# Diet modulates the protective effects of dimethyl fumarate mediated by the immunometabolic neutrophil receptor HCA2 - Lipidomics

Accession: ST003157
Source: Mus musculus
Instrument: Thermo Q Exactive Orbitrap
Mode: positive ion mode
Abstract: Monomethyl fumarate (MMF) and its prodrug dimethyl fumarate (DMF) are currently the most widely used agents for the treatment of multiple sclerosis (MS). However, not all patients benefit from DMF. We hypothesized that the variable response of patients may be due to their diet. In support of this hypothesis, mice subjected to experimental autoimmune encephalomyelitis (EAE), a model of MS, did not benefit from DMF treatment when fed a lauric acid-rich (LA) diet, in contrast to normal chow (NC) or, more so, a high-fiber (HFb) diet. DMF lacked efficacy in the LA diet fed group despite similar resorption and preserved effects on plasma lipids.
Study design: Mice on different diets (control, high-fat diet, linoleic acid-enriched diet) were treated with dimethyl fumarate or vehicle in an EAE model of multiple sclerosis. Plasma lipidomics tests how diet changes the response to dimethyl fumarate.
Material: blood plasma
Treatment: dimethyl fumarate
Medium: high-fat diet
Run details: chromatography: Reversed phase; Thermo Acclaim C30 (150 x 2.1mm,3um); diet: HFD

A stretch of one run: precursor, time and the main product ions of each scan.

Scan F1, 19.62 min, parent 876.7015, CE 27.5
strong (>30%): 91.953 876.703 184.074 594.463 91.948 177.993 588.529 399.427 118.078 427.912

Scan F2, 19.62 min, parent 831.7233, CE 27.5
strong (>30%): 473.703 460.499 102.961 184.074 322.368 71.104 74.103

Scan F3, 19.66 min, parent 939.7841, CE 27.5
strong (>30%): 91.951 626.514
medium (5-30%): 109.102 340.296 392.669 371.197

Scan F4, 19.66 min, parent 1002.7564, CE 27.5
strong (>30%): 1002.768 91.949
medium (5-30%): 540.232 899.464 650.921 90.977 715.588 238.020 211.114 278.930

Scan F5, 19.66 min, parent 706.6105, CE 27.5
strong (>30%): 91.954 91.948 212.268 534.135 149.100 68.078

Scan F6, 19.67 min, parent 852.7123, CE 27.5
strong (>30%): 91.950 789.364 698.663 835.019
medium (5-30%): 233.788 430.300 405.485 95.119

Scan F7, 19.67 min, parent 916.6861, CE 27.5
strong (>30%): 91.954 91.948 798.378 742.909 95.086 227.014 396.655 613.668 417.875 365.962

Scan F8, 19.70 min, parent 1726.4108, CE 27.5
strong (>30%): 925.728 926.733 823.681
medium (5-30%): 645.489 824.685 621.487 646.488 623.506 622.489 599.505

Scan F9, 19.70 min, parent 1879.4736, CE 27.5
strong (>30%): 975.745 925.728 976.748 645.487
medium (5-30%): 926.730 671.504 695.504 621.487 646.491 623.504

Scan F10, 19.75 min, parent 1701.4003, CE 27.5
strong (>30%): 926.733 875.713 849.697 925.727 927.735
medium (5-30%): 798.673 621.492 797.671 645.489 900.717

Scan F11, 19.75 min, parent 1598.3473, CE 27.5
strong (>30%): 823.682 797.661
medium (5-30%): 541.426 1383.328 623.505 1164.512 464.255 585.448 482.738 400.168

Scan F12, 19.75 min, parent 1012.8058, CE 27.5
strong (>30%): 91.954 91.948 646.650 521.946 241.146 72.967

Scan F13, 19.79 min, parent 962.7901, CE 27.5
strong (>30%): 91.950
medium (5-30%): 81.879 898.053 435.032 128.881 137.143

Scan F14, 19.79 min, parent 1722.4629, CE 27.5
strong (>30%): 573.486 599.510
medium (5-30%): 633.418 301.952 394.089 241.164 191.629 234.828 243.550 135.117

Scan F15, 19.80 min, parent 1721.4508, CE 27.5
strong (>30%): 599.505 746.233 870.784 461.029 149.331 321.971 123.117
medium (5-30%): 165.067 158.926 124.982

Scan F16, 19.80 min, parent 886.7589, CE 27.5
strong (>30%): 91.949 91.955 643.875 209.903 465.207
medium (5-30%): 357.390

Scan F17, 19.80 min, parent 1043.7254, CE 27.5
strong (>30%): 91.952 975.733 80.948
medium (5-30%): 645.481 1029.356 1026.899 798.966 680.274 695.505 336.377

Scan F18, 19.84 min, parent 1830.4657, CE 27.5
strong (>30%): 951.745 901.728
medium (5-30%): 925.729 926.738 621.484 671.502 599.507 645.489 976.756 975.750

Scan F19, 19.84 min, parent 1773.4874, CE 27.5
strong (>30%): 599.506 573.490
medium (5-30%): 337.276 1704.504 1032.935 1496.712 1120.000 918.854 831.009 808.674

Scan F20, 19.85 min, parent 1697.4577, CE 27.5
strong (>30%): 599.509 600.511 573.488 547.473
medium (5-30%): 1578.934 521.451 534.109 621.266 549.909 244.400

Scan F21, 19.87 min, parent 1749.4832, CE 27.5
strong (>30%): 599.505 573.488
medium (5-30%): 263.238 123.117 601.518 600.508
weak (<5%): 599.408 121.101 135.117 954.438

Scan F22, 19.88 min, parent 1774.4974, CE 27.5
strong (>30%): 599.505
medium (5-30%): 573.491 600.509 263.238 337.274 533.350 133.101 432.680 203.180 296.412

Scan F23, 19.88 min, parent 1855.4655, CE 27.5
strong (>30%): 975.737 951.742 671.503 976.750 952.742 901.732 925.728 1001.759 926.736
medium (5-30%): 621.484

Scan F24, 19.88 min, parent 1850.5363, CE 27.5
strong (>30%): 902.732 901.730 599.503
medium (5-30%): 903.735 622.490 1787.795 649.520 621.481 1271.316 339.295

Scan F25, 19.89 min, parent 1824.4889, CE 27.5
strong (>30%): 599.508 1746.452 303.492 292.552 159.116

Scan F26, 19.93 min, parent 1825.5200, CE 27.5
strong (>30%): 599.505
medium (5-30%): 600.505 337.274 625.524 263.238 203.180 649.521 133.102 339.292 135.117

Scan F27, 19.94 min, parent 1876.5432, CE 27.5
strong (>30%): 599.504 649.518 625.524 337.275 650.526 133.101 339.291 203.180 131.086 147.117

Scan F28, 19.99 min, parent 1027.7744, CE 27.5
strong (>30%): 91.950 1027.765 697.512
medium (5-30%): 197.629 255.669 157.625 204.652 129.212 182.598 77.216

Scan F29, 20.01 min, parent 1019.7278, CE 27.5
strong (>30%): 951.745
medium (5-30%): 647.504 91.953 625.519 669.485 339.292
weak (<5%): 645.487 327.231 951.550 468.896

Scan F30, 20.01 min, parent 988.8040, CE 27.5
strong (>30%): 91.954
medium (5-30%): 91.947 201.078 204.130 221.873 155.899 356.921 209.871

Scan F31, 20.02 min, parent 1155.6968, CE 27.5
strong (>30%): 90.977 158.965
medium (5-30%): 951.735 226.952 91.954 91.948 1062.647 929.404 694.550 106.025

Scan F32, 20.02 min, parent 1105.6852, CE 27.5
strong (>30%): 90.977 158.964 91.949
medium (5-30%): 226.953 91.012 304.361 697.017 228.174 126.156

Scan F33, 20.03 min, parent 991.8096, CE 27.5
strong (>30%): 91.952
medium (5-30%): 980.969 502.603 331.698 469.574 902.942 232.931 302.122 269.883 87.903

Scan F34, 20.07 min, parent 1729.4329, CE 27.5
strong (>30%): 875.715 876.713
medium (5-30%): 901.728 619.473 597.491 627.790 1209.350 1299.740 451.711 231.179

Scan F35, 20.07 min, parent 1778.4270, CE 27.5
strong (>30%): 925.734 875.700 951.744
medium (5-30%): 600.511 599.504 674.448 1464.672 1710.730 1473.270 575.500

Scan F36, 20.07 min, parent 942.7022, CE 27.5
strong (>30%): 91.953
medium (5-30%): 603.986 380.451 419.873 272.905 350.842 334.784 122.160

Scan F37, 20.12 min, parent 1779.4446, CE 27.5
strong (>30%): 925.735 926.736 952.748 951.743 875.707 593.177 1281.042 629.525 346.456 198.623

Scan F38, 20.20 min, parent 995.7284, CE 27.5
strong (>30%): 927.745
medium (5-30%): 623.508 91.952 647.508 645.482 601.520
weak (<5%): 103.083 927.567 663.173 337.275

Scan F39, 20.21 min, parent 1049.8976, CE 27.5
strong (>30%): 184.074
medium (5-30%): 91.951 86.097
weak (<5%): 125.000

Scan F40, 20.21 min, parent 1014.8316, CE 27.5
strong (>30%): 91.954 91.948 970.718 86.982 253.254 206.769

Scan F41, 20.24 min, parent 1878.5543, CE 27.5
strong (>30%): 339.290 601.518 625.517 203.180 651.539
medium (5-30%): 652.541 269.226 135.117 133.101 1794.885

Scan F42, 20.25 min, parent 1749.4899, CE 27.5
strong (>30%): 485.563 388.416 197.655 276.528 216.535 212.456 151.188 146.175

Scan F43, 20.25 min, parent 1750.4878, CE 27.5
strong (>30%): 575.508 1029.216 1065.475 471.747 906.978 344.994 261.912 230.777 168.773

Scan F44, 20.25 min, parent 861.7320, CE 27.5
strong (>30%): 91.955 91.949 95.086 571.016 635.876 67.055 123.888

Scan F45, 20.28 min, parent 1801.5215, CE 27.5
strong (>30%): 575.505 601.520 203.180 623.506 339.291 337.274
medium (5-30%): 625.522 576.509 287.238 269.228

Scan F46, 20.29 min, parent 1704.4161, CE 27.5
strong (>30%): 901.727 927.748
medium (5-30%): 575.504 825.698 602.525 601.520 574.495 573.493 576.509 550.495

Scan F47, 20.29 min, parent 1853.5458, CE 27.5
strong (>30%): 625.524 601.522 339.291 203.180 575.504 651.543 627.540 623.503 603.188 687.131

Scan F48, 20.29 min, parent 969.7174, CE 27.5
strong (>30%): 901.728 91.949
medium (5-30%): 91.956 597.484 621.494 576.070 258.945 352.407 392.342 184.075

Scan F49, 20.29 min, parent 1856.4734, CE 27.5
strong (>30%): 977.753 901.729 951.748
medium (5-30%): 778.739 537.897 601.524 808.263 639.260 303.575 418.107

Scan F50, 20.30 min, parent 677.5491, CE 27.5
strong (>30%): 91.954 95.086 67.055 79.054 81.071 69.070 93.071 119.087 358.676 597.984

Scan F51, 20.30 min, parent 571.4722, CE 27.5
strong (>30%): 91.949 511.917 96.715 119.587
medium (5-30%): 51.319

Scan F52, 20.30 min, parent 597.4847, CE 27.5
strong (>30%): 91.952 95.086 107.087 81.070 403.793 57.071 264.333 129.832 230.223 88.081

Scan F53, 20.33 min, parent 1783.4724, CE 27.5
strong (>30%): 927.744 602.524 601.519 901.728 903.743 928.748 603.528 600.510 877.728 904.746

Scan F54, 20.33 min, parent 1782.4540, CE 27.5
strong (>30%): 601.519 602.524 600.508 599.505 927.744 603.528 901.729
medium (5-30%): 903.743 263.238 877.725

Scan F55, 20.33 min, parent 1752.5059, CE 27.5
strong (>30%): 575.506 601.520
medium (5-30%): 599.503 576.508 121.101 263.237 573.491 549.491 337.276 203.181

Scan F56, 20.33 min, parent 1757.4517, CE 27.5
strong (>30%): 602.524 601.517 600.509 576.509 901.729 877.726 575.504 599.505 603.527 902.730

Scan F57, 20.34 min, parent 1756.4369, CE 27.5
strong (>30%): 601.519 602.524 600.509 576.509 599.506 575.505 603.528
medium (5-30%): 263.238 901.729 577.512

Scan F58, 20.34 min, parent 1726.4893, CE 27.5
strong (>30%): 575.505
medium (5-30%): 599.503 601.520 894.713 549.495 239.239 313.273 1061.359 576.510 397.203

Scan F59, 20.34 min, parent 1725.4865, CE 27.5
strong (>30%): 575.507 1151.007 880.098 642.989 299.061
medium (5-30%): 239.096 263.576 239.706 120.427 156.173

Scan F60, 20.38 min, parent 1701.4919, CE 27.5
strong (>30%): 575.506 601.521 599.505 576.509
medium (5-30%): 549.490 600.507 602.524 573.486 547.472 263.237
